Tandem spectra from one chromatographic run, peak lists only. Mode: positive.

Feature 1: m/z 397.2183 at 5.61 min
productMz: [272.1319,83.0867,55.0554,126.0934,254.1210,397.2162]
I: [100,15,13,8,5,4]

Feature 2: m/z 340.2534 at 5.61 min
productMz: [85.0296,340.2530,60.0819,95.0870,81.0710,67.0553,161.1351,179.1462]
I: [100,34,14,10,10,6,6,5]

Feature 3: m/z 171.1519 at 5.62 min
productMz: [72.0455,89.0722,171.1517,83.0867,55.0553,100.1136]
I: [100,77,65,21,20,7]

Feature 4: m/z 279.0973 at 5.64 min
productMz: [149.0255,279.0970,201.0488,219.0591,57.0709,121.0305]
I: [100,63,13,13,6,5]

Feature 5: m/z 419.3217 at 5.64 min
productMz: [71.0866,149.0257,57.0710,85.1025,121.0298,299.0198]
I: [100,61,53,52,4,4]

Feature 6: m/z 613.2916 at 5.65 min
productMz: [126.0238,462.2750,480.2825,159.1191,209.1353,107.0872,105.0715,81.0710,95.0869,108.0128,157.1038,119.0872,319.2472,498.2907]
I: [100,40,21,20,17,16,15,15,15,14,14,12,12,10]

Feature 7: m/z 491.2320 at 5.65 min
productMz: [88.0406,119.0873,91.0556,105.0714,79.0554,70.0300,67.0552,120.0134,81.0711,85.0118,93.0708,74.0068,69.0709,281.3530]
I: [100,14,13,11,10,9,9,7,7,6,6,6,5,5]

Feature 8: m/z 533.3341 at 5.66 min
productMz: [130.0518,84.0456,126.0240,56.0506,88.0405,81.0710,119.0874,462.2705,91.0554,263.8018,117.0713,464.2285,105.0713,399.2858]
I: [100,53,22,14,11,11,10,7,6,5,5,5,5,5]

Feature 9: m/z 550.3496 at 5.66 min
productMz: [399.3310,417.3417,381.3202,81.0711,109.1028,105.0717,145.1037,95.0870,107.0871,93.0715,67.0555,119.0875,159.1194,79.0553]
I: [100,94,65,37,35,34,34,34,33,32,31,31,28,28]

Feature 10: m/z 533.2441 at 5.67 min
productMz: [130.0519,84.0457,126.0238,88.0405,56.0505,105.0712,119.0871,91.0555,133.1028,93.0712,81.0713]
I: [100,55,17,10,10,8,7,6,5,5,5]

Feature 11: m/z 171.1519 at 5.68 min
productMz: [72.0455,89.0723,171.1518,83.0867,55.0553,100.1134]
I: [100,84,58,26,24,6]

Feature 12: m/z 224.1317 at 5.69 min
productMz: [224.1312,93.0713,165.0572,91.0555,79.0554,121.0666,58.0662,119.0512,60.0819,77.0397,141.9608,113.9650,95.0504,155.9770]
I: [100,81,34,27,26,20,16,12,11,9,8,6,6,6]

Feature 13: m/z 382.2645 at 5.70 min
productMz: [85.0297,382.2634,232.1212,60.0818,81.0711,95.0869,91.0553,67.0553,119.0876,79.0553,161.1349,93.0711,105.0715,144.1037]
I: [100,64,45,38,22,21,18,18,18,17,17,14,9,8]

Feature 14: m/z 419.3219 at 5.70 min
productMz: [71.0866,149.0254,85.1024,57.0710,121.0303]
I: [100,63,53,45,4]

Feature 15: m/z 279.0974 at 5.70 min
productMz: [149.0256,279.0971,219.0601,201.0496,57.0711,204.0470,91.0559,121.0300]
I: [100,55,11,8,6,5,4,4]

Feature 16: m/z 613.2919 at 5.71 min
productMz: [126.0238,462.2740,209.1358,105.0716,480.2847,81.0710,107.0871,108.0127,159.1188,171.1194,157.1034,67.0555,227.1464,131.0880]
I: [100,37,24,19,18,15,14,13,12,11,11,10,10,10]

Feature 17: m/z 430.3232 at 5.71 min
productMz: [85.0297,430.3225,60.0819,81.0710,57.0345,287.2264,95.0869]
I: [100,29,16,5,5,4,4]

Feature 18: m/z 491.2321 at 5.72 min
productMz: [88.0407,70.0299,105.0714,91.0557,119.0872,85.0296,79.0554,120.0134,81.0710,67.0555,402.1812,133.1035,95.0869,491.2291]
I: [100,14,11,11,10,10,9,7,7,6,5,5,5,4]

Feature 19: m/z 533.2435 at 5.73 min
productMz: [130.0519,84.0457,88.0406,56.0506,91.0556,105.0715,119.0874,162.0243,79.0554,93.0713,67.0553]
I: [100,61,25,13,8,7,6,6,5,5,5]

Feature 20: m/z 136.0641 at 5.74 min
productMz: [136.0638,91.0555,118.0668,119.0367,119.0508,95.0615]
I: [100,13,10,6,2,2]

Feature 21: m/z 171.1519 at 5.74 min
productMz: [72.0455,89.0722,171.1517,83.0868,55.0554,100.1135]
I: [100,70,67,23,23,11]

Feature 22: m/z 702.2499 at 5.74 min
productMz: [105.0351,107.0507,267.0901,95.0504,69.0345,127.0408,79.0552,249.0786]
I: [100,68,14,8,7,7,5,5]

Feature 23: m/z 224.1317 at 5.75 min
productMz: [93.0713,224.1312,165.0571,91.0556,79.0554,121.0666,58.0662,77.0397,113.9657,60.0818,119.0508,200.9756,141.9605,95.0508]
I: [100,97,41,32,31,28,22,13,12,11,8,7,7,4]

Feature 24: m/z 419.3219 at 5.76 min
productMz: [71.0866,149.0255,85.1024,57.0710,59.9817,292.1598]
I: [100,74,60,59,5,4]

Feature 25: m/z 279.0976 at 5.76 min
productMz: [149.0256,279.0972,201.0493,219.0602,121.0302,57.0709,124.0888,204.0463]
I: [100,63,14,13,6,5,5,5]

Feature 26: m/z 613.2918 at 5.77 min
productMz: [126.0238,462.2736,119.0873,107.0872,480.2845,81.0710,108.0129,159.1191,145.1031,157.1030,209.1356,105.0714,498.2950,91.0556]
I: [100,33,19,18,17,16,15,15,14,14,14,13,12,11]

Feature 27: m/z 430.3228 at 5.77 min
productMz: [85.0296,430.3218,60.0818,67.0553,121.1028,57.0345,95.0869,109.1027,55.0552,144.1041,287.2276]
I: [100,31,18,8,6,6,5,5,5,4,4]

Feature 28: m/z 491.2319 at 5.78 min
productMz: [88.0406,70.0298,105.0715,93.0712,81.0709,119.0873,91.0557,402.1822,120.0130,67.0553,491.2337,79.0554,154.0016]
I: [100,11,11,9,9,8,7,7,6,6,6,5,4]

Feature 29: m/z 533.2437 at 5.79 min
productMz: [130.0519,84.0457,88.0406,56.0506,91.0558,105.0715,93.0712,119.0875,79.0555,162.0247,126.0239,133.1033,107.0872,67.0553]
I: [100,59,24,11,8,7,7,6,6,5,5,4,4,4]

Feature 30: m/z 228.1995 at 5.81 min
productMz: [95.0869,67.0553,109.1029,175.1508,81.0710,83.0868,55.0554,69.0709,97.1029,93.0712,193.1617,119.0876,133.1030,147.1187]
I: [100,65,59,57,53,36,33,31,24,17,16,14,13,12]

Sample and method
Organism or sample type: Mus musculus
Mass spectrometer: Q Exactive
Study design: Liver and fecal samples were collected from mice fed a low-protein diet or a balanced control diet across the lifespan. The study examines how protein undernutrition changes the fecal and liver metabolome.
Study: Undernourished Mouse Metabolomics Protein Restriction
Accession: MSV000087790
